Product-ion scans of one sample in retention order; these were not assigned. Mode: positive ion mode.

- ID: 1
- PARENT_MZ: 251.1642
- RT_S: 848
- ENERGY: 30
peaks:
{51.915, 947}
{67.913, 968}
{81.926, 885}
{123.080, 916}
{131.951, 1000}

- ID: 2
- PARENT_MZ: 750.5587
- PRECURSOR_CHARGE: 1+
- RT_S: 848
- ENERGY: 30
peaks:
{88.112, 1000}
{89.115, 11}

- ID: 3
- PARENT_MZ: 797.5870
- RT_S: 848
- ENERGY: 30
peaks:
{86.096, 250}
{146.982, 972}
{184.073, 1000}
{592.538, 196}
{603.537, 64}
{613.516, 178}
{614.523, 529}
{629.551, 130}
{738.520, 319}
{797.592, 198}

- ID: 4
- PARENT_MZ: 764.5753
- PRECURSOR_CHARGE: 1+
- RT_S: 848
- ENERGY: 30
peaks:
{102.128, 1000}
{103.131, 13}

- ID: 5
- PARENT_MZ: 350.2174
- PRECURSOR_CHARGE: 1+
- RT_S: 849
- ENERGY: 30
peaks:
{52.951, 1000}
{58.940, 853}
{94.045, 895}
{125.155, 908}
{144.113, 841}
{158.140, 875}
{176.060, 856}
{196.127, 887}
{210.221, 876}
{318.169, 869}

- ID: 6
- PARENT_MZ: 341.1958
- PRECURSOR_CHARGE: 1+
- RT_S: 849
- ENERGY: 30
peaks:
{65.770, 1000}
{88.585, 927}
{107.842, 866}
{151.925, 819}
{154.827, 820}
{279.649, 983}

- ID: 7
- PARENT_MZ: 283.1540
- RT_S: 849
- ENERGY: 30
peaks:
{55.743, 953}
{95.213, 972}
{108.084, 1000}

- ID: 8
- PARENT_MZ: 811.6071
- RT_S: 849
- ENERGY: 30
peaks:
{86.097, 34}
{93.070, 17}
{95.086, 19}
{109.101, 15}
{135.117, 13}
{146.982, 15}
{170.058, 65}
{184.073, 1000}
{641.555, 38}
{642.553, 164}

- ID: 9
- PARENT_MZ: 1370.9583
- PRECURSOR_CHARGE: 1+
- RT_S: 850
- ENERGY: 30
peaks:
{439.203, 70}
{495.265, 598}
{496.269, 48}
{551.328, 865}
{552.331, 82}
{607.391, 1000}
{608.394, 108}
{663.453, 902}
{664.456, 119}
{708.511, 23}

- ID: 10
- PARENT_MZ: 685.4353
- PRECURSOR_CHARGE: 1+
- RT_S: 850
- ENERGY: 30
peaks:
{76.160, 56}
{685.435, 1000}

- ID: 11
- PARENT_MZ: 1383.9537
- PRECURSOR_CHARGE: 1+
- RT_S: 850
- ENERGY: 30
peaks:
{235.018, 487}
{459.103, 585}
{551.332, 859}
{607.392, 1000}
{663.454, 909}

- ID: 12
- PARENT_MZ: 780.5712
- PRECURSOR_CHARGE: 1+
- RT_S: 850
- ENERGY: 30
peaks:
{86.096, 32}
{118.122, 1000}
{119.126, 10}
{184.073, 41}
{185.077, 17}
{192.003, 13}
{355.323, 12}
{639.534, 22}

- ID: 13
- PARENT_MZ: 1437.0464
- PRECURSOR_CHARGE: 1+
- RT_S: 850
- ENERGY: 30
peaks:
{184.073, 1000}
{204.821, 89}
{228.903, 88}
{1174.857, 96}

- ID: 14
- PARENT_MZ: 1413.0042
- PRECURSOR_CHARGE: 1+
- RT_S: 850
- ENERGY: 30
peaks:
{195.836, 716}
{595.021, 722}
{653.728, 821}
{762.377, 824}
{1334.197, 1000}

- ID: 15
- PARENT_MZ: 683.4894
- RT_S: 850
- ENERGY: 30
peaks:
{441.204, 141}
{496.271, 480}
{497.274, 1000}
{498.276, 621}
{552.337, 225}
{553.335, 703}
{554.338, 893}
{609.403, 419}
{610.401, 684}
{666.468, 364}

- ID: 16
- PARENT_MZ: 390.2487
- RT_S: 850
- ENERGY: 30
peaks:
{118.105, 120}
{149.023, 1000}
{167.034, 141}
{325.687, 118}

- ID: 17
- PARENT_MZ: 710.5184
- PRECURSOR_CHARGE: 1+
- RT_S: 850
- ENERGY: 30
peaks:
{496.267, 512}
{497.272, 1000}
{498.275, 572}
{552.331, 354}
{553.335, 923}
{554.339, 927}
{609.396, 591}
{610.401, 828}
{665.461, 193}
{666.465, 454}

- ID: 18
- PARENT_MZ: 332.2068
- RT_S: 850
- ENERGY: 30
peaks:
{53.365, 729}
{70.334, 1000}
{85.766, 726}
{96.457, 779}
{178.977, 747}
{196.389, 802}
{305.109, 779}

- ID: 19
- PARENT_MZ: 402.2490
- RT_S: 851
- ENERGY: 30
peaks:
{82.676, 754}
{88.112, 1000}
{95.891, 743}
{101.194, 812}
{111.719, 935}
{232.541, 797}

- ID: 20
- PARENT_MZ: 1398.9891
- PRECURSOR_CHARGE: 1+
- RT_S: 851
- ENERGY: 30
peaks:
{336.701, 850}
{567.500, 1000}

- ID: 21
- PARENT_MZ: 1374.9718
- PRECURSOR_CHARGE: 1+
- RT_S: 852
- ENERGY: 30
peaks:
{496.269, 739}
{497.275, 643}
{552.335, 728}
{553.336, 735}
{554.342, 490}
{608.394, 888}
{609.399, 984}
{610.399, 642}
{664.456, 766}
{665.463, 1000}

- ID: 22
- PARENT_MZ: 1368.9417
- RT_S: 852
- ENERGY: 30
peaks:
{372.694, 76}
{435.351, 80}
{495.264, 661}
{551.328, 990}
{565.521, 672}
{607.392, 1000}
{608.397, 95}
{663.453, 780}

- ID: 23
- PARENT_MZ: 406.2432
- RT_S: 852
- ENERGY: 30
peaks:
{89.917, 958}
{203.007, 966}
{204.181, 964}
{260.790, 1000}

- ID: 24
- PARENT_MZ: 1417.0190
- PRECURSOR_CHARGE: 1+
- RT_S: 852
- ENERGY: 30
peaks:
{225.953, 185}
{231.024, 186}
{278.868, 180}
{611.543, 608}
{612.543, 1000}
{613.551, 658}
{1069.621, 188}

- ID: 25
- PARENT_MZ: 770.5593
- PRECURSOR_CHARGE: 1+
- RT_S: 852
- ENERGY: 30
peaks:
{81.070, 29}
{95.085, 27}
{109.101, 29}
{119.085, 26}
{184.073, 1000}
{341.304, 75}
{342.309, 110}
{343.310, 48}
{628.538, 59}
{629.542, 249}

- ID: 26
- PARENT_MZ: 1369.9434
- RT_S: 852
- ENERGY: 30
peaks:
{439.202, 42}
{495.266, 588}
{551.328, 905}
{552.334, 66}
{565.523, 87}
{566.523, 46}
{607.391, 1000}
{608.394, 77}
{663.454, 896}
{664.456, 62}

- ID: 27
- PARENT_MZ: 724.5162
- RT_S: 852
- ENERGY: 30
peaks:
{138.062, 314}
{214.900, 296}
{398.708, 295}
{495.263, 469}
{496.270, 1000}
{552.336, 630}
{553.332, 577}
{607.389, 329}
{608.394, 443}
{609.399, 711}

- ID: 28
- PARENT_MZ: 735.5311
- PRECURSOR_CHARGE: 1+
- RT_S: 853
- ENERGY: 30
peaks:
{133.000, 381}
{167.188, 406}
{184.074, 707}
{232.037, 530}
{408.046, 480}
{480.016, 556}
{495.266, 896}
{551.324, 483}
{606.548, 1000}
{640.128, 513}

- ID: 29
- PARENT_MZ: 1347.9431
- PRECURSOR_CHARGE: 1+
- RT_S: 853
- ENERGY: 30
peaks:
{496.267, 10}
{497.271, 12}
{552.333, 11}
{553.337, 12}
{609.398, 13}
{685.435, 1000}
{686.439, 123}

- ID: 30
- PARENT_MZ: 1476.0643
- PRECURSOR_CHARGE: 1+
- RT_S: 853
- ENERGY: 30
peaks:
{184.073, 1000}
{446.940, 202}
{459.339, 245}
{1179.699, 225}

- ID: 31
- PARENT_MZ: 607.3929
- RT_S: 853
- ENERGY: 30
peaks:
{327.078, 13}
{383.141, 97}
{439.203, 378}
{440.206, 25}
{495.265, 1000}
{496.269, 71}
{551.328, 280}
{552.331, 25}
{607.391, 38}

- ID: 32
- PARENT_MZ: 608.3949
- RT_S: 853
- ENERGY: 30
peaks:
{383.141, 78}
{384.144, 70}
{439.203, 223}
{440.206, 336}
{495.266, 415}
{496.269, 1000}
{497.272, 34}
{551.328, 70}
{552.332, 322}
{608.394, 51}

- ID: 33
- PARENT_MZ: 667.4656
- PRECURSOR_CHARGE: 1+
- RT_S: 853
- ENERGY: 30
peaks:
{441.210, 300}
{442.212, 277}
{497.272, 692}
{498.276, 1000}
{499.280, 517}
{553.333, 219}
{554.338, 550}
{555.340, 426}
{610.397, 177}
{611.403, 277}

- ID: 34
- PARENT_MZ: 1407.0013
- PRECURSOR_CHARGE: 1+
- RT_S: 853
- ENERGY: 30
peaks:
{411.484, 153}
{603.533, 1000}
{604.539, 716}

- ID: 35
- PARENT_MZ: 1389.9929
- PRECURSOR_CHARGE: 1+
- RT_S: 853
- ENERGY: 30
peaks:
{284.005, 176}
{335.259, 1000}
{336.264, 228}
{392.294, 292}
{613.145, 155}

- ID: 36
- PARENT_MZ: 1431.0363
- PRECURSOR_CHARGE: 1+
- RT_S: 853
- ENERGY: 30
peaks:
{173.842, 64}
{179.164, 50}
{203.180, 112}
{341.305, 508}
{342.307, 182}
{475.204, 63}
{627.534, 1000}
{628.541, 755}
{687.459, 53}

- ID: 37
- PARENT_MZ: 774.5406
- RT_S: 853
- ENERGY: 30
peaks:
{86.096, 28}
{104.107, 10}
{125.000, 16}
{184.073, 1000}

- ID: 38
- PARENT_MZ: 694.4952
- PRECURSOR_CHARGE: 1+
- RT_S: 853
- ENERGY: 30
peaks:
{76.109, 105}
{90.001, 114}
{495.267, 953}
{551.326, 1000}
{552.336, 107}
{607.390, 713}
{663.460, 254}

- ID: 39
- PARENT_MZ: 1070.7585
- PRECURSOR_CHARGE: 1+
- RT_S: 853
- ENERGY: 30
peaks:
{115.870, 802}
{149.133, 771}
{363.012, 886}
{387.403, 868}
{551.328, 1000}

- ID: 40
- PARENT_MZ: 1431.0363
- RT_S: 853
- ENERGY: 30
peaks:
{203.179, 55}
{341.305, 364}
{490.657, 36}
{627.535, 1000}
{628.535, 93}

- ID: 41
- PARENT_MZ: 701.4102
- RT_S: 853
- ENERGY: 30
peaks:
{78.208, 223}
{93.332, 261}
{138.773, 216}
{259.056, 251}
{701.414, 1000}

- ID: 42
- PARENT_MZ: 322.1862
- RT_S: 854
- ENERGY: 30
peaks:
{53.899, 988}
{217.365, 814}
{243.434, 1000}
{277.332, 959}

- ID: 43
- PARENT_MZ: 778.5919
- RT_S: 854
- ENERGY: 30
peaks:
{86.096, 34}
{104.106, 21}
{116.107, 14}
{116.143, 151}
{125.000, 20}
{184.073, 1000}
{185.077, 290}
{185.098, 11}
{186.078, 158}
{187.081, 17}

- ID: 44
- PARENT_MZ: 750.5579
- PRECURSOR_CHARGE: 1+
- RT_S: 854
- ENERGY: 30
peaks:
{88.112, 1000}

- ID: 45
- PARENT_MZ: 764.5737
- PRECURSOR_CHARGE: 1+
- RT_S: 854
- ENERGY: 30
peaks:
{102.128, 1000}
{103.131, 14}

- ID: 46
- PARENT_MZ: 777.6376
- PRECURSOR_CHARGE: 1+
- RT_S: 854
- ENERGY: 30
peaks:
{86.096, 31}
{104.107, 16}
{125.000, 22}
{184.073, 1000}
{185.077, 219}
{186.078, 80}

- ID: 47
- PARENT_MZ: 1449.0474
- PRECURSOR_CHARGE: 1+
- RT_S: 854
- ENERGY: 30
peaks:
{184.073, 1000}
{471.488, 123}
{555.140, 123}
{605.222, 128}
{659.588, 117}
{756.508, 120}
{1069.572, 163}

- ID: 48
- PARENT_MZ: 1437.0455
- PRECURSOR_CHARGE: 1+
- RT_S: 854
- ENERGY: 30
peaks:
{184.073, 1000}
{371.853, 86}
{728.317, 127}

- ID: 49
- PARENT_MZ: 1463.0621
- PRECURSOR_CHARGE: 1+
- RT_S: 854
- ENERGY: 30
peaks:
{184.073, 1000}
{227.410, 157}
{347.641, 214}
{396.182, 175}
{1421.176, 205}

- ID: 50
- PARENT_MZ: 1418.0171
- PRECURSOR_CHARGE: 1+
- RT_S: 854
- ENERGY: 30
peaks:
{593.801, 299}
{612.543, 750}
{613.551, 1000}
{614.554, 435}
{745.218, 293}
{929.472, 332}

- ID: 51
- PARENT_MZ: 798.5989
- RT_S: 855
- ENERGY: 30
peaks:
{86.096, 119}
{89.043, 44}
{146.982, 76}
{170.058, 88}
{184.073, 1000}
{614.548, 240}
{615.552, 686}
{629.546, 313}
{738.538, 104}
{739.544, 725}

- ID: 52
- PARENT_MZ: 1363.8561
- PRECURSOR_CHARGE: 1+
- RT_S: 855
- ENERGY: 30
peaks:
{432.056, 92}
{701.411, 1000}
{732.913, 100}
{1136.942, 93}
{1156.270, 99}

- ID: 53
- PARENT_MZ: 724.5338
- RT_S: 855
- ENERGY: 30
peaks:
{318.945, 489}
{495.262, 753}
{496.267, 540}
{520.858, 442}
{551.326, 444}
{552.328, 676}
{553.333, 1000}
{608.394, 524}
{609.404, 616}
{665.976, 457}

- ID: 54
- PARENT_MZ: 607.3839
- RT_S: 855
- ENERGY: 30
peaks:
{327.078, 13}
{383.141, 97}
{439.203, 387}
{440.206, 15}
{495.265, 1000}
{496.269, 46}
{551.328, 277}
{552.331, 15}
{607.391, 39}

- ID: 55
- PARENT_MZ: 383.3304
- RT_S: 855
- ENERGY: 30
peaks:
{51.666, 247}
{57.618, 264}
{60.611, 208}
{76.385, 276}
{78.085, 216}
{81.434, 251}
{160.267, 271}
{383.331, 1000}

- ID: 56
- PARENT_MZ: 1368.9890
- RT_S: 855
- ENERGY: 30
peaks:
{495.262, 699}
{551.327, 971}
{607.393, 1000}
{608.391, 294}
{663.455, 639}
{1113.360, 191}

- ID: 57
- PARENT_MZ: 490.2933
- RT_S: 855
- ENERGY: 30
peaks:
{53.016, 855}
{57.812, 1000}
{92.472, 977}
{104.707, 917}
{142.646, 904}

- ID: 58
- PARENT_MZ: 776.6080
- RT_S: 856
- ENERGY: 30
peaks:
{86.096, 31}
{104.107, 13}
{125.000, 17}
{184.073, 1000}
{185.077, 116}

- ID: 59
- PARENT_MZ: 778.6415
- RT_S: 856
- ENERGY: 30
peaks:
{86.096, 32}
{104.106, 20}
{116.143, 111}
{125.000, 17}
{184.073, 1000}
{185.077, 334}
{186.078, 220}
{187.081, 19}

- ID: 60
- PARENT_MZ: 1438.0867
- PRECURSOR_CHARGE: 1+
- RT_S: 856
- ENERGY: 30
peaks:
{184.073, 1000}
{425.278, 82}
{931.958, 84}
{1158.869, 95}

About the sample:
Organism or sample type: Caenorhabditis elegans
MS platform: Thermo Orbitrap ID-X Tribrid
Study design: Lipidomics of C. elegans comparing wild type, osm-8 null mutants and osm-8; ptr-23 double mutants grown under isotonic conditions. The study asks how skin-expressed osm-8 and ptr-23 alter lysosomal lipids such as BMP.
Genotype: wild type
Material: whole worms (day 1 adults)
Time: day 1 adult
Medium: NGM plates with OP50, 51 mM NaCl
Method: positive mode lipidomics, C18
Study: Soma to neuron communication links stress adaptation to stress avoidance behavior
